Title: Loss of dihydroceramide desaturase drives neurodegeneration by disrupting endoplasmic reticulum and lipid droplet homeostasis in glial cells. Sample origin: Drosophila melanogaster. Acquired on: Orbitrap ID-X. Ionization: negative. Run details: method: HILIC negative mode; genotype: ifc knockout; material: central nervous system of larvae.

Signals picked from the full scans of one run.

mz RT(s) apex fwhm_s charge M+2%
197.155 53 3.4e4 8 - -
144.111 53 3.4e4 7 - -
637.336 53 3.3e4 5 - -
183.139 53 3.2e4 8 - -
215.165 53 3.2e4 7 - -
199.134 53 3.2e4 8 - -
227.165 53 2.6e4 5 - -
201.113 53 2.5e4 20 - -
207.012 55 1.3e5 5 - -
171.136 55 7.5e4 8 - -
301.217 55 3.0e4 7 - -
175.097 55 2.6e4 18 - -
187.097 56 2.4e5 5 - -
242.176 56 1.4e5 7 - -
171.103 56 1.2e5 10 1 -
187.096 56 3.3e4 13 - -
115.076 58 1.3e5 7 - -
173.082 60 7.0e4 8 - -
165.039 60 5.1e4 12 - -
203.129 60 4.9e4 7 - -
130.087 60 2.9e4 10 - -
400.307 61 4.5e6 5 1 3
384.312 61 4.4e6 5 1 2
357.301 61 3.3e6 5 1 -
283.257 61 2.2e6 7 1 -
403.306 61 1.9e6 5 1 -
716.524 61 1.6e6 7 1 10
417.322 61 1.3e6 5 1 -
742.540 61 1.1e6 7 1 18
393.278 61 9.3e5 5 1 26
661.529 61 9.2e5 5 1 -
714.508 61 8.9e5 7 1 -
401.291 61 8.2e5 5 - -
223.028 61 7.4e5 7 - -
375.312 61 6.6e5 5 - -
165.041 61 6.4e5 8 - -
239.060 61 6.3e5 7 - -
688.492 61 6.1e5 7 1 -
313.079 61 5.4e5 7 - -
697.291 61 4.8e5 7 - -
284.260 61 3.7e5 5 - -
311.296 61 3.5e5 5 1 -
91.022 61 2.9e5 27 - -
689.561 61 2.6e5 5 1 -
686.477 61 2.5e5 7 1 -
740.524 61 2.5e5 7 - -
173.493 61 2.2e5 12 - -
233.155 61 2.0e5 5 - -
157.087 61 1.9e5 8 - -
185.082 61 1.8e5 7 - -
339.327 61 1.8e5 8 - -
149.009 61 1.7e5 8 - -
712.493 61 1.7e5 7 - -
591.393 61 1.6e5 7 - -
112.985 61 1.5e5 29 - -
730.575 61 1.4e5 7 - -
245.007 61 1.3e5 8 - -
173.118 61 1.3e5 10 - -
538.521 61 1.2e5 5 - -
404.302 61 1.1e5 7 - -
418.317 61 1.1e5 5 - -
297.047 61 1.1e5 7 - -
702.544 61 1.0e5 7 - -
314.078 61 9.9e4 7 - -
270.812 61 8.9e4 8 - -
225.025 61 8.7e4 7 - -
157.050 61 8.5e4 8 - -
237.124 61 8.4e4 8 - -
83.025 61 8.0e4 38 - -
227.093 61 7.7e4 10 - -
91.030 61 7.3e4 29 - -
143.071 61 7.1e4 8 - -
728.560 61 6.5e4 7 - -
224.028 61 6.4e4 7 - -
243.160 61 6.1e4 5 - -
727.546 61 5.9e4 7 - -
201.077 61 5.8e4 8 - -
185.118 61 5.6e4 17 - -
131.071 61 5.5e4 7 - -
167.038 61 4.8e4 8 - -
141.020 61 4.7e4 8 - -
166.040 61 4.3e4 8 - -
69.009 61 3.9e4 10 - -
283.264 63 8.4e7 7 1 2
255.233 63 1.4e7 7 1 1
94.981 63 7.1e5 22 - -
715.609 63 5.8e5 5 - -
205.160 63 4.8e5 7 - -
372.275 63 3.6e5 7 - -
301.166 63 3.5e5 7 - -
173.495 63 3.3e5 5 - -
356.280 63 3.3e5 7 1 -
70.816 63 3.0e5 7 - -
281.249 63 2.9e5 8 - -
269.249 63 2.7e5 7 1 -
297.243 63 2.4e5 7 - -
166.054 63 2.0e5 17 - -
375.275 63 2.0e5 5 - -
126.905 63 1.7e5 8 - -
299.026 63 1.2e5 7 - -
